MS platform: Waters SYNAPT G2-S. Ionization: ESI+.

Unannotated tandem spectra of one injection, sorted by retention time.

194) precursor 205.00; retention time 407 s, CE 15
71.9397 (999) / 84.1061 (633) / 118.0658 (799) / 130.8281 (666) / 132.0426 (633) / 137.0545 (966) / 146.0628 (766) / 149.0596 (666) / 157.8512 (999) / 165.9955 (799)

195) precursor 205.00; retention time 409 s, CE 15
57.0094 (440) / 78.9903 (579) / 122.0611 (639) / 128.9726 (361) / 131.0762 (599) / 142.0593 (380) / 146.0580 (999) / 151.1928 (699) / 154.0535 (440) / 174.0355 (380)

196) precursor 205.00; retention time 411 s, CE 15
67.0272 (999) / 69.8825 (999) / 87.1089 (866) / 103.9314 (766) / 123.9678 (666) / 128.1170 (766) / 132.9436 (999) / 139.9527 (661) / 169.1804 (966) / 188.8649 (648)

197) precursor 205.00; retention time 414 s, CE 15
65.0896 (999) / 71.1023 (599) / 78.0410 (563) / 83.9039 (623) / 101.0506 (605) / 109.1317 (563) / 148.1723 (830) / 182.8707 (919) / 184.8434 (682) / 188.2433 (712)

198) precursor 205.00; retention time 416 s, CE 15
50.9372 (891) / 78.0694 (837) / 82.0951 (810) / 106.8812 (837) / 135.9039 (890) / 157.0601 (999) / 159.0790 (972) / 162.9569 (891) / 167.8161 (837) / 186.9197 (810)

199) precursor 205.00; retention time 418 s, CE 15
64.9478 (719) / 68.8886 (804) / 69.9145 (731) / 96.0901 (731) / 120.0343 (999) / 120.0890 (609) / 144.0692 (609) / 159.1155 (634) / 163.9708 (707) / 180.1268 (658)

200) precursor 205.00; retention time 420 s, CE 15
63.9349 (674) / 64.0893 (782) / 69.0981 (697) / 80.0555 (767) / 118.0666 (999) / 137.0597 (906) / 146.0606 (790) / 156.8291 (581) / 163.0904 (999) / 185.0863 (767)

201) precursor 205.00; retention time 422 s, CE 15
74.0780 (545) / 76.9516 (563) / 82.9947 (581) / 100.0245 (563) / 105.0698 (581) / 120.0451 (563) / 146.0605 (963) / 168.0630 (636) / 187.1260 (999) / 188.1071 (545)

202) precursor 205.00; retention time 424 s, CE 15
103.0760 (666) / 114.9587 (621) / 118.0368 (644) / 118.0654 (799) / 143.8623 (710) / 143.9607 (777) / 153.0100 (688) / 177.9881 (621) / 178.0552 (999) / 184.0757 (688)

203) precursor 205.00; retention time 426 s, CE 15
60.0146 (576) / 113.0103 (526) / 125.1007 (526) / 131.0599 (508) / 133.8590 (508) / 146.0628 (911) / 159.0802 (999) / 180.0838 (701) / 187.1233 (596) / 188.0186 (824)

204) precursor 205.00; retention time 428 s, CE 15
72.0540 (809) / 84.0141 (904) / 88.9690 (738) / 91.8589 (761) / 120.0344 (999) / 169.1036 (785) / 178.0514 (975) / 185.0536 (785) / 188.1045 (785) / 188.1133 (738)

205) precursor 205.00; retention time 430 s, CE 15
89.1258 (819) / 91.0549 (948) / 99.0547 (538) / 108.0459 (999) / 111.0905 (817) / 127.8639 (743) / 144.0703 (615) / 146.0966 (768) / 163.9709 (611) / 173.0587 (717)

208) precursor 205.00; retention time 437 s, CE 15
61.9608 (367) / 76.9023 (379) / 103.0135 (379) / 111.0468 (354) / 130.0748 (417) / 146.0603 (999) / 179.2203 (417) / 181.9814 (354) / 187.1506 (341) / 188.1082 (611)

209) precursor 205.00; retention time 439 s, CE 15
72.9206 (307) / 108.0435 (274) / 122.0612 (402) / 145.0772 (278) / 145.0811 (559) / 149.0239 (571) / 188.1084 (999) / 188.1275 (329) / 191.0755 (252) / 203.0859 (329)

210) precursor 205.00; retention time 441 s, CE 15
85.0356 (545) / 115.0546 (413) / 121.1500 (413) / 138.9224 (545) / 145.0663 (710) / 161.0799 (479) / 178.0493 (628) / 187.1232 (694) / 188.1087 (999) / 188.1138 (422)

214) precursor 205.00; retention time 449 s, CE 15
79.0554 (375) / 112.0312 (430) / 119.0486 (415) / 132.0487 (749) / 140.0450 (444) / 140.9006 (416) / 187.1218 (999) / 187.1504 (361) / 188.1095 (999) / 190.0798 (333)

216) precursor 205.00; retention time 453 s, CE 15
91.0517 (276) / 115.0557 (999) / 117.0576 (298) / 118.0648 (403) / 130.0633 (522) / 144.0859 (529) / 163.9409 (276) / 170.0600 (447) / 188.0724 (671) / 188.1087 (589)

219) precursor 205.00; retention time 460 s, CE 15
67.8819 (303) / 72.0023 (303) / 76.0698 (303) / 117.0706 (394) / 132.0449 (363) / 137.1535 (282) / 146.0588 (605) / 169.9615 (313) / 187.1244 (827) / 188.1080 (999)

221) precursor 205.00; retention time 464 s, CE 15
57.0711 (223) / 89.0770 (248) / 97.8635 (239) / 122.0617 (380) / 132.0448 (239) / 164.0618 (289) / 178.2050 (231) / 180.9421 (248) / 188.1060 (999) / 194.9189 (256)

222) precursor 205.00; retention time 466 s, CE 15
55.0529 (448) / 69.0396 (485) / 81.0701 (482) / 97.1011 (999) / 116.8954 (500) / 129.0584 (517) / 147.0534 (396) / 184.0089 (517) / 188.1059 (399) / 189.0692 (500)

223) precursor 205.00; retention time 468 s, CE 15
55.0186 (777) / 55.9366 (537) / 65.9422 (611) / 68.9958 (592) / 75.9710 (537) / 94.9223 (592) / 103.0497 (592) / 107.0611 (574) / 137.0556 (684) / 143.1052 (999)

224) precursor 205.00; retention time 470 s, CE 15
57.9437 (731) / 63.0744 (707) / 64.9077 (755) / 88.0977 (755) / 92.9217 (755) / 122.9542 (901) / 132.1276 (755) / 138.0797 (755) / 175.0780 (804) / 177.0869 (999)

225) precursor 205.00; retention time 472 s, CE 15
94.1298 (999) / 117.9896 (823) / 119.1399 (911) / 125.0965 (852) / 132.0345 (970) / 142.0490 (823) / 172.8713 (911) / 183.9568 (852) / 189.8715 (852) / 190.0653 (999)

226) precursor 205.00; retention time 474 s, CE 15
76.0291 (777) / 93.0530 (805) / 93.9903 (888) / 95.9614 (833) / 126.1329 (833) / 132.0473 (777) / 160.0383 (999) / 177.0629 (833) / 179.2162 (721) / 181.9851 (833)

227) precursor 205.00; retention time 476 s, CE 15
55.0259 (638) / 56.0258 (723) / 67.0559 (786) / 75.0661 (595) / 96.1255 (659) / 129.1127 (553) / 132.9105 (999) / 135.0837 (765) / 180.7932 (517) / 190.0717 (659)

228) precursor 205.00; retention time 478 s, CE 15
55.0505 (704) / 68.8816 (646) / 69.8963 (669) / 99.0597 (669) / 130.1281 (691) / 175.1833 (669) / 176.9826 (936) / 177.7867 (713) / 184.9652 (911) / 188.1082 (999)

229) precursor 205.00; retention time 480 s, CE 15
57.0503 (630) / 66.8931 (652) / 72.0418 (999) / 75.0277 (695) / 121.0653 (652) / 130.9059 (652) / 133.0981 (673) / 135.0834 (652) / 178.0706 (956) / 190.2287 (695)

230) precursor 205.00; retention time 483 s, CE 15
68.8854 (549) / 76.9281 (500) / 76.9455 (483) / 93.0053 (516) / 130.0657 (999) / 131.0868 (732) / 145.0634 (583) / 159.0932 (514) / 179.0551 (500) / 179.9975 (500)

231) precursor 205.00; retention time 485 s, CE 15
59.9625 (921) / 68.9620 (839) / 80.0041 (839) / 82.8874 (921) / 128.9019 (999) / 135.1546 (810) / 156.2059 (866) / 166.1543 (812) / 174.1120 (975) / 187.1184 (785)

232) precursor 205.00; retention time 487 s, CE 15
69.0061 (557) / 74.0780 (384) / 123.0163 (672) / 140.9653 (999) / 145.1037 (653) / 152.0449 (519) / 174.8656 (557) / 187.1227 (807) / 188.1301 (480) / 190.0980 (773)

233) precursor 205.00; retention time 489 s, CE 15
68.9003 (860) / 79.0553 (749) / 82.1154 (805) / 91.0531 (749) / 94.0668 (701) / 132.0472 (721) / 134.9812 (805) / 163.0664 (999) / 177.9532 (638) / 187.1225 (694)

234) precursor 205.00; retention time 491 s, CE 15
51.9280 (999) / 55.0177 (705) / 87.0884 (774) / 100.1114 (967) / 122.9692 (677) / 133.0385 (774) / 159.0627 (709) / 176.1225 (967) / 187.1229 (806) / 200.0810 (644)

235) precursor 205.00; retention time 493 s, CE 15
61.0630 (615) / 66.0853 (557) / 75.0202 (615) / 93.0031 (596) / 93.0703 (999) / 126.1164 (596) / 136.0923 (577) / 145.0642 (672) / 153.8167 (577) / 186.9573 (653)

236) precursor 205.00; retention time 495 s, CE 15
70.9940 (789) / 74.0943 (863) / 75.8762 (789) / 120.0567 (789) / 127.0558 (762) / 131.0855 (894) / 142.0620 (789) / 168.0280 (867) / 185.9173 (810) / 188.1077 (999)

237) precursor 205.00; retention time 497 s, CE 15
52.0305 (599) / 92.8783 (559) / 100.0471 (579) / 123.0388 (539) / 129.0698 (999) / 131.9935 (579) / 134.8922 (699) / 157.0788 (739) / 159.1207 (948) / 175.8786 (579)

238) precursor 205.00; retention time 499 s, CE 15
86.9444 (938) / 93.0940 (969) / 101.9113 (878) / 104.1255 (969) / 109.1053 (878) / 135.1333 (878) / 160.0416 (908) / 163.9670 (757) / 167.1777 (999) / 174.1885 (847)

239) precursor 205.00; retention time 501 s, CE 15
56.0425 (673) / 63.9983 (626) / 64.9385 (630) / 69.9683 (665) / 87.0941 (999) / 119.0859 (760) / 147.1901 (521) / 157.0789 (630) / 172.9624 (739) / 188.1049 (500)

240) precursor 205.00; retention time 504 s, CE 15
69.0076 (500) / 86.9523 (749) / 97.8853 (483) / 107.0117 (500) / 113.0242 (433) / 121.0322 (466) / 132.0450 (999) / 132.9931 (431) / 142.9558 (500) / 157.0784 (549)

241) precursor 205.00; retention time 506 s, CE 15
93.9353 (910) / 94.1147 (638) / 97.0122 (660) / 105.0699 (888) / 114.1513 (749) / 142.1171 (833) / 145.1017 (971) / 148.0208 (805) / 148.0497 (583) / 169.0510 (999)

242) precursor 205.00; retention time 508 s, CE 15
68.9617 (515) / 75.0973 (760) / 105.0692 (782) / 110.0114 (695) / 143.0843 (652) / 145.9165 (652) / 151.1108 (782) / 153.1534 (652) / 181.1014 (521) / 187.1490 (999)

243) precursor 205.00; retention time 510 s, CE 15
54.0777 (939) / 61.9591 (768) / 95.0398 (743) / 96.1234 (743) / 102.0232 (999) / 121.0554 (717) / 137.8322 (768) / 169.1513 (794) / 170.9112 (743) / 177.0414 (845)

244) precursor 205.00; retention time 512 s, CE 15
74.9856 (518) / 83.0012 (553) / 93.8963 (551) / 103.0457 (535) / 139.8414 (535) / 142.1673 (535) / 159.1184 (999) / 169.1636 (553) / 177.2014 (553) / 184.0203 (553)

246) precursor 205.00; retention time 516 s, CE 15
79.0532 (557) / 99.0205 (634) / 99.9640 (599) / 115.8391 (807) / 121.8463 (596) / 126.8260 (596) / 147.1169 (557) / 151.8053 (634) / 154.0803 (999) / 160.0257 (615)

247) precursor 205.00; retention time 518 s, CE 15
69.0530 (547) / 87.8835 (603) / 101.0411 (467) / 107.0483 (415) / 107.0864 (999) / 128.1235 (547) / 147.9129 (584) / 163.1479 (603) / 175.0767 (415) / 198.1291 (584)

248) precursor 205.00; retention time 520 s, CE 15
62.0411 (689) / 72.9219 (856) / 84.8836 (942) / 105.0722 (799) / 106.9892 (999) / 117.8371 (913) / 132.0450 (703) / 144.0296 (970) / 157.8291 (828) / 189.1440 (799)

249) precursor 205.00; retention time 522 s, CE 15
55.0194 (519) / 66.0061 (560) / 67.9785 (579) / 104.0525 (779) / 110.9936 (619) / 121.1008 (999) / 129.0728 (979) / 132.0598 (719) / 150.8228 (519) / 150.8753 (519)

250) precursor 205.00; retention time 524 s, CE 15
117.0704 (856) / 154.1754 (571) / 159.0526 (489) / 159.1170 (999) / 160.0788 (979) / 167.2187 (591) / 173.8467 (632) / 176.9903 (652) / 187.1075 (632) / 191.9475 (652)

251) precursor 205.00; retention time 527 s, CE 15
69.9718 (797) / 123.1198 (747) / 131.0848 (756) / 135.0824 (799) / 158.0829 (824) / 177.0231 (874) / 182.8592 (699) / 182.9406 (749) / 187.1232 (999) / 199.9893 (949)

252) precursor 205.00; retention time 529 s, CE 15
57.9903 (922) / 68.0586 (900) / 68.9911 (938) / 81.9351 (968) / 98.9551 (999) / 102.0568 (878) / 128.0621 (908) / 135.0090 (938) / 147.9500 (938) / 201.8164 (999)

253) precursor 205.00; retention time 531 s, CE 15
65.0401 (771) / 67.0927 (667) / 107.0155 (681) / 129.0731 (999) / 136.9810 (751) / 141.1145 (667) / 170.0700 (884) / 171.8802 (688) / 175.0744 (855) / 180.8704 (730)

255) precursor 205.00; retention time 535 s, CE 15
51.0669 (526) / 61.0522 (526) / 110.0059 (508) / 115.9974 (526) / 120.1475 (508) / 135.0810 (999) / 147.9440 (526) / 149.0951 (824) / 159.1191 (859) / 171.9403 (543)

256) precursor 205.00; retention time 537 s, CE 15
69.0469 (565) / 70.9530 (622) / 92.9568 (565) / 109.1012 (565) / 117.0672 (659) / 133.0833 (641) / 161.0541 (603) / 178.0505 (679) / 179.8802 (565) / 187.1134 (999)

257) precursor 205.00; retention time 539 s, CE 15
81.1050 (968) / 97.9855 (937) / 100.1289 (999) / 133.9046 (937) / 135.0822 (998) / 138.9328 (968) / 160.9292 (968) / 161.0587 (937) / 163.1558 (968) / 177.1290 (999)

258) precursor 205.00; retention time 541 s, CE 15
79.8894 (805) / 87.8659 (792) / 121.0984 (804) / 145.1001 (694) / 162.0554 (698) / 175.0782 (999) / 177.0241 (666) / 187.0380 (638) / 187.1502 (777) / 190.0978 (611)

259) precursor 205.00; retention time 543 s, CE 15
77.0159 (377) / 95.0769 (358) / 97.9493 (622) / 107.0484 (396) / 129.9257 (565) / 131.0847 (485) / 143.0897 (396) / 161.0286 (999) / 176.9561 (396) / 186.7854 (396)

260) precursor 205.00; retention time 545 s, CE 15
72.9049 (885) / 77.9079 (542) / 91.0547 (714) / 91.1100 (685) / 92.0511 (999) / 117.0704 (999) / 128.0634 (657) / 134.8866 (856) / 167.9496 (628) / 188.8763 (970)

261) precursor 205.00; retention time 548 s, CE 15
58.0580 (755) / 73.9324 (804) / 75.9438 (828) / 116.1076 (682) / 148.0891 (853) / 165.0022 (731) / 176.9839 (926) / 178.0553 (999) / 184.8121 (731) / 202.2207 (731)

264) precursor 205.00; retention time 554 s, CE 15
70.0688 (612) / 84.8661 (673) / 91.0538 (550) / 93.0699 (550) / 97.0647 (612) / 109.1023 (590) / 119.0837 (714) / 145.1052 (999) / 172.8113 (571) / 202.8976 (632)

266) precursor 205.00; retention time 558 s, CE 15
63.0817 (937) / 71.0880 (968) / 84.0752 (937) / 96.9322 (656) / 111.9226 (906) / 135.9922 (700) / 140.9627 (906) / 141.9557 (937) / 159.0495 (999) / 202.0766 (812)

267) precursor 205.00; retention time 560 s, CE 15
71.0432 (749) / 77.0617 (681) / 117.0586 (999) / 132.0465 (726) / 137.1671 (681) / 145.1012 (908) / 161.1342 (818) / 163.9120 (885) / 169.8221 (681) / 177.0732 (885)

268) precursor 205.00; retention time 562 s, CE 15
52.0265 (583) / 55.8967 (527) / 77.0584 (833) / 104.0144 (833) / 143.0515 (554) / 150.9980 (555) / 159.1196 (583) / 171.0360 (999) / 175.0227 (860) / 181.9812 (666)

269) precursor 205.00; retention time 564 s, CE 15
58.0644 (885) / 65.0427 (956) / 66.8968 (856) / 85.9307 (999) / 91.0480 (828) / 143.8256 (828) / 170.1869 (828) / 173.0513 (742) / 181.1949 (856) / 199.8043 (885)

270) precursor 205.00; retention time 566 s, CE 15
56.9781 (911) / 61.9244 (911) / 66.9498 (911) / 71.9768 (881) / 92.9643 (999) / 105.0672 (940) / 111.9961 (911) / 177.0941 (881) / 185.8413 (881) / 195.0862 (881)

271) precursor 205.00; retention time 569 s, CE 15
56.9656 (619) / 59.9079 (491) / 63.9501 (476) / 66.0597 (523) / 70.0741 (539) / 73.9306 (999) / 117.0696 (476) / 140.9612 (571) / 170.0060 (523) / 181.9872 (507)

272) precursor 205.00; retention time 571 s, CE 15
58.8883 (400) / 59.9756 (527) / 65.9805 (563) / 66.0529 (545) / 76.0588 (490) / 88.9909 (527) / 101.8943 (563) / 118.0805 (388) / 163.9699 (999) / 192.0884 (527)

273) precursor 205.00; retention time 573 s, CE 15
68.0877 (474) / 68.8836 (720) / 70.9546 (720) / 131.0867 (999) / 132.1379 (511) / 133.0855 (720) / 146.0148 (651) / 165.8694 (465) / 173.0656 (697) / 190.9528 (511)

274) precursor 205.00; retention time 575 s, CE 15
54.0463 (276) / 63.9804 (324) / 75.9307 (272) / 79.0289 (391) / 81.0247 (283) / 89.0015 (364) / 108.8936 (270) / 116.0102 (391) / 158.9734 (999) / 161.8954 (405)

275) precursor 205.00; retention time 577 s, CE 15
59.0878 (727) / 62.9623 (999) / 63.9659 (697) / 90.0132 (781) / 91.8923 (835) / 124.0778 (781) / 133.9250 (835) / 158.8839 (862) / 166.9546 (808) / 198.2341 (916)

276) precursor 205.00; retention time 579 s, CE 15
56.9639 (636) / 65.9495 (575) / 68.9714 (908) / 76.0915 (939) / 108.0603 (878) / 126.1255 (633) / 127.8459 (818) / 163.9485 (878) / 168.0283 (635) / 190.9637 (999)

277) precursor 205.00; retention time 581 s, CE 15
67.0848 (612) / 67.8900 (646) / 83.9997 (673) / 96.9021 (489) / 102.9029 (714) / 105.0994 (652) / 144.1037 (632) / 148.0744 (999) / 157.9809 (693) / 159.0251 (510)

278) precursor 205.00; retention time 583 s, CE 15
53.0229 (397) / 64.0682 (508) / 111.0181 (999) / 124.9556 (467) / 134.9182 (386) / 135.0069 (456) / 140.9627 (456) / 158.9704 (719) / 179.8051 (543) / 188.0723 (400)

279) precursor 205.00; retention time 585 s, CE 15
84.8700 (449) / 92.9548 (577) / 100.1088 (891) / 102.0238 (466) / 112.0354 (644) / 163.9707 (663) / 173.8394 (511) / 180.0355 (999) / 181.9129 (644) / 182.0419 (688)

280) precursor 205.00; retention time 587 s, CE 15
53.9018 (940) / 57.0303 (973) / 59.0900 (937) / 65.9156 (798) / 91.1205 (999) / 123.9556 (973) / 130.1032 (779) / 152.9439 (973) / 167.1444 (940) / 168.2163 (915)

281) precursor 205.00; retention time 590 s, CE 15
62.9530 (902) / 74.9138 (687) / 87.9371 (999) / 103.0976 (874) / 114.0632 (656) / 144.0622 (999) / 179.0763 (687) / 184.2231 (999) / 184.9017 (656) / 190.9694 (843)

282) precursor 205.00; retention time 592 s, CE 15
72.9986 (968) / 85.1092 (593) / 88.9666 (593) / 109.0812 (624) / 118.0201 (656) / 127.9356 (593) / 170.0354 (999) / 172.1674 (905) / 173.0881 (593) / 180.8435 (624)

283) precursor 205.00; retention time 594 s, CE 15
115.9809 (837) / 121.9537 (756) / 133.9459 (837) / 165.0499 (810) / 168.0814 (999) / 168.8337 (621) / 175.1129 (837) / 179.1994 (621) / 190.2301 (837) / 199.8761 (594)

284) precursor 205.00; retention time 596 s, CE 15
62.9623 (935) / 63.0631 (967) / 122.9525 (644) / 140.9627 (935) / 152.0648 (999) / 171.1129 (935) / 179.1271 (902) / 181.9852 (999) / 183.8013 (967) / 203.0142 (935)

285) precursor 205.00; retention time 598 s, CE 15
52.0147 (999) / 56.9787 (888) / 60.9765 (959) / 63.9975 (869) / 99.0485 (929) / 137.8945 (899) / 138.8623 (899) / 147.0643 (989) / 172.2181 (869) / 189.1093 (989)

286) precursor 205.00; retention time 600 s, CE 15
73.9446 (568) / 106.9285 (413) / 119.0851 (551) / 121.9469 (534) / 124.8654 (827) / 159.1153 (999) / 176.7990 (517) / 178.0558 (482) / 182.1740 (455) / 188.9352 (448)

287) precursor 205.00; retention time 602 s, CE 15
58.9143 (833) / 69.8859 (888) / 97.0793 (833) / 98.1187 (999) / 110.0343 (833) / 119.0699 (833) / 125.1495 (916) / 131.0947 (888) / 168.0140 (999) / 177.1607 (902)

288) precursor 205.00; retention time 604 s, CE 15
53.9871 (766) / 58.9940 (722) / 80.1149 (999) / 104.9142 (932) / 107.9166 (899) / 128.1369 (766) / 140.9627 (766) / 163.9108 (966) / 163.9682 (932) / 178.0577 (733)

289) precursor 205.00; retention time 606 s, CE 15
61.0709 (768) / 65.8843 (845) / 66.0381 (538) / 69.8852 (794) / 72.0178 (999) / 76.0826 (743) / 81.0669 (538) / 103.0468 (666) / 134.0198 (743) / 189.0100 (717)

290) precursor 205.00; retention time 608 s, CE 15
58.9433 (666) / 69.0582 (805) / 100.8803 (777) / 101.9084 (555) / 121.0532 (555) / 126.8264 (638) / 133.1622 (805) / 138.0125 (999) / 154.9345 (777) / 197.1009 (888)

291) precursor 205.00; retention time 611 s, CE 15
61.0403 (491) / 65.0090 (491) / 66.9673 (540) / 76.9131 (592) / 96.8739 (622) / 99.8758 (490) / 133.0224 (540) / 163.9674 (999) / 181.9900 (606) / 200.2122 (552)

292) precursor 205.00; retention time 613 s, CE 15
53.0372 (644) / 72.8783 (741) / 95.9685 (689) / 114.8386 (741) / 117.8478 (967) / 121.0517 (967) / 163.9485 (677) / 170.0421 (644) / 180.0813 (999) / 183.9079 (935)

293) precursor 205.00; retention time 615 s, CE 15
84.0466 (999) / 97.9402 (828) / 101.9914 (885) / 102.9530 (885) / 130.8854 (799) / 130.9642 (907) / 154.9639 (828) / 158.9738 (714) / 159.1404 (742) / 193.7874 (885)

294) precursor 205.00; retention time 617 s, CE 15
63.0672 (634) / 71.0630 (755) / 91.0548 (535) / 119.9606 (556) / 120.0328 (609) / 128.1487 (560) / 131.8923 (731) / 153.0206 (999) / 176.8612 (707) / 183.0145 (729)

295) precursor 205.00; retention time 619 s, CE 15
57.9063 (999) / 90.9473 (779) / 113.8656 (901) / 121.1024 (609) / 132.0453 (609) / 135.0797 (804) / 145.1182 (658) / 159.0751 (634) / 174.1208 (724) / 180.9675 (755)

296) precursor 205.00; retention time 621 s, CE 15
50.0352 (762) / 54.9331 (789) / 60.0221 (789) / 84.9598 (999) / 127.9942 (789) / 172.0866 (762) / 173.0768 (946) / 176.9809 (920) / 185.7938 (868) / 187.1143 (815)

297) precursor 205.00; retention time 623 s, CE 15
72.0721 (768) / 85.9582 (563) / 112.0284 (538) / 117.0728 (692) / 118.0348 (615) / 173.2104 (768) / 179.1040 (589) / 186.9489 (615) / 191.0864 (999) / 201.0779 (538)

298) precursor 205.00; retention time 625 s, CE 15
57.0424 (297) / 57.9994 (297) / 81.0777 (421) / 82.9343 (318) / 105.9157 (343) / 108.9673 (297) / 121.0744 (500) / 121.0908 (999) / 131.0896 (578) / 177.2052 (336)

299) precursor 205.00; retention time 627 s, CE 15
56.0256 (741) / 69.0353 (967) / 71.9196 (959) / 77.0197 (774) / 81.0715 (695) / 117.1529 (935) / 131.9489 (999) / 191.9088 (882) / 194.0175 (935) / 199.1541 (677)

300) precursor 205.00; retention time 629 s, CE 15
59.0232 (540) / 62.0921 (611) / 67.0433 (810) / 96.9030 (891) / 133.0637 (918) / 137.8291 (837) / 141.9709 (729) / 156.0924 (567) / 193.8982 (648) / 199.9977 (999)

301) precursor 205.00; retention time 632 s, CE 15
63.9118 (908) / 69.0937 (575) / 69.8792 (575) / 95.9967 (908) / 101.8899 (878) / 107.0824 (605) / 113.9570 (939) / 146.9993 (999) / 167.9088 (939) / 176.9834 (818)

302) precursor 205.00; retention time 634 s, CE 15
56.9840 (835) / 68.0548 (835) / 71.0363 (767) / 129.8815 (730) / 173.1605 (626) / 181.0640 (600) / 183.0279 (757) / 184.9152 (757) / 188.0185 (657) / 188.1800 (999)

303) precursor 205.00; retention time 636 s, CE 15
65.9137 (601) / 97.0545 (499) / 113.0107 (999) / 114.1296 (581) / 127.8273 (581) / 129.0286 (601) / 157.0335 (521) / 164.9071 (681) / 175.8347 (581) / 181.0153 (481)

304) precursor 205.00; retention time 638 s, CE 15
62.9510 (710) / 77.9902 (644) / 85.9954 (688) / 121.0291 (666) / 128.0774 (644) / 137.0357 (599) / 167.8500 (999) / 184.2064 (644) / 185.8907 (733) / 194.7976 (644)

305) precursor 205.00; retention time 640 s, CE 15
58.8890 (967) / 60.0785 (967) / 63.0343 (806) / 109.0520 (644) / 116.0732 (774) / 148.1654 (967) / 166.9357 (999) / 177.0632 (709) / 178.7951 (999) / 201.0975 (838)

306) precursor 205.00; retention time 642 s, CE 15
64.9222 (675) / 73.0349 (810) / 76.0359 (540) / 81.0711 (783) / 88.9748 (783) / 94.0264 (945) / 164.8255 (783) / 169.9923 (634) / 185.9593 (999) / 197.2152 (810)

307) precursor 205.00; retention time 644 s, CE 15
66.9697 (769) / 69.9385 (840) / 73.9668 (659) / 125.1472 (681) / 127.0969 (704) / 131.1251 (659) / 138.9286 (704) / 155.0572 (659) / 174.0296 (659) / 181.1251 (999)

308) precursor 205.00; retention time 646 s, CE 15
91.9240 (149) / 100.9766 (224) / 107.0524 (164) / 124.0419 (209) / 130.0653 (171) / 150.1436 (999) / 160.0410 (179) / 162.9140 (186) / 177.7946 (239) / 187.1424 (164)

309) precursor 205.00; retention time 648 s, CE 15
67.9320 (460) / 74.9807 (460) / 100.9610 (571) / 106.9000 (729) / 130.0675 (999) / 135.8949 (317) / 143.0606 (619) / 157.1911 (365) / 159.7975 (460) / 164.0540 (571)

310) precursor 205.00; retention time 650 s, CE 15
88.9113 (692) / 91.1290 (637) / 98.1224 (768) / 98.8786 (768) / 99.0786 (556) / 124.1481 (717) / 135.1170 (666) / 144.0046 (768) / 161.9326 (973) / 187.1105 (999)

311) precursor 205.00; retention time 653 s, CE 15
58.0860 (509) / 69.0733 (538) / 75.8784 (922) / 82.0865 (487) / 94.0885 (535) / 107.0495 (999) / 148.8972 (666) / 176.9858 (589) / 184.0182 (588) / 187.1493 (692)

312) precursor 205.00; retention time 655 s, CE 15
58.8872 (879) / 67.9381 (716) / 69.0203 (879) / 76.8899 (911) / 86.8993 (881) / 93.1036 (999) / 102.0212 (823) / 117.9960 (705) / 151.8409 (881) / 170.9841 (735)

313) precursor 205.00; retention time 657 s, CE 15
61.9417 (999) / 63.9904 (701) / 73.0589 (654) / 88.9502 (644) / 127.0900 (612) / 133.9927 (705) / 152.8169 (636) / 155.8075 (999) / 168.1682 (761) / 171.9364 (612)

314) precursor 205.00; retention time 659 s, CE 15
98.8616 (810) / 101.0159 (756) / 105.0683 (999) / 117.9935 (702) / 120.0322 (837) / 122.0001 (810) / 129.0177 (783) / 130.9359 (782) / 166.2057 (783) / 167.1597 (783)

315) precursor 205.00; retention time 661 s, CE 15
60.0154 (878) / 82.8860 (636) / 107.1088 (680) / 123.0997 (969) / 129.9437 (605) / 139.0412 (696) / 179.1595 (619) / 185.9430 (636) / 186.8817 (696) / 195.0003 (999)

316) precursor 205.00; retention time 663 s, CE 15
50.0668 (632) / 67.0625 (591) / 72.0799 (632) / 77.0230 (652) / 100.9906 (591) / 113.9629 (571) / 126.1122 (999) / 128.8387 (612) / 183.8853 (591) / 196.0316 (612)

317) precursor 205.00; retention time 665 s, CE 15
51.0037 (558) / 64.9263 (999) / 66.0268 (911) / 73.9766 (558) / 76.0108 (878) / 88.8947 (559) / 130.9504 (911) / 141.9328 (911) / 177.1695 (588) / 202.2145 (676)

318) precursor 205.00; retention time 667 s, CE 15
54.9021 (815) / 64.9380 (762) / 69.0162 (999) / 74.0410 (841) / 105.0712 (999) / 127.0255 (789) / 128.9020 (841) / 141.1211 (762) / 176.0645 (762) / 178.1839 (762)

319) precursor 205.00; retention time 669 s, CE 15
52.0191 (794) / 73.0785 (768) / 73.9201 (743) / 74.8831 (922) / 121.8935 (768) / 126.9327 (768) / 127.9719 (819) / 164.1879 (845) / 165.8600 (999) / 190.8568 (819)

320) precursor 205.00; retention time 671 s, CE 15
71.9261 (599) / 85.0247 (420) / 101.9261 (556) / 101.9310 (423) / 112.1156 (458) / 124.8565 (699) / 125.9659 (579) / 144.8954 (579) / 149.8198 (579) / 199.9938 (999)

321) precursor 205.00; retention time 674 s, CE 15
56.0159 (696) / 87.0998 (696) / 88.9167 (878) / 104.9758 (787) / 145.9650 (874) / 175.8503 (908) / 177.0651 (696) / 178.1654 (878) / 181.9900 (848) / 183.0366 (999)

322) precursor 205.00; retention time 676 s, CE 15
62.9837 (921) / 86.8622 (669) / 99.9834 (736) / 124.1329 (669) / 135.8279 (999) / 150.0038 (836) / 178.0519 (669) / 179.0828 (736) / 185.1388 (769) / 193.8099 (969)

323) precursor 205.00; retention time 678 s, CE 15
56.0521 (428) / 58.9076 (612) / 65.0312 (714) / 73.0506 (999) / 87.9714 (387) / 132.0424 (591) / 172.9436 (387) / 174.1715 (407) / 182.9954 (428) / 186.0766 (387)

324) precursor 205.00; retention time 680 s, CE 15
50.9806 (758) / 95.9890 (789) / 99.8777 (762) / 99.9614 (762) / 166.0215 (789) / 181.9149 (815) / 188.9499 (736) / 190.2200 (789) / 191.0360 (631) / 198.9451 (999)

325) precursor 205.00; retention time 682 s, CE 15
56.9239 (937) / 69.0613 (999) / 69.9029 (999) / 121.9459 (937) / 125.1115 (968) / 131.8364 (968) / 132.8232 (937) / 144.8795 (968) / 165.8287 (999) / 167.9666 (937)
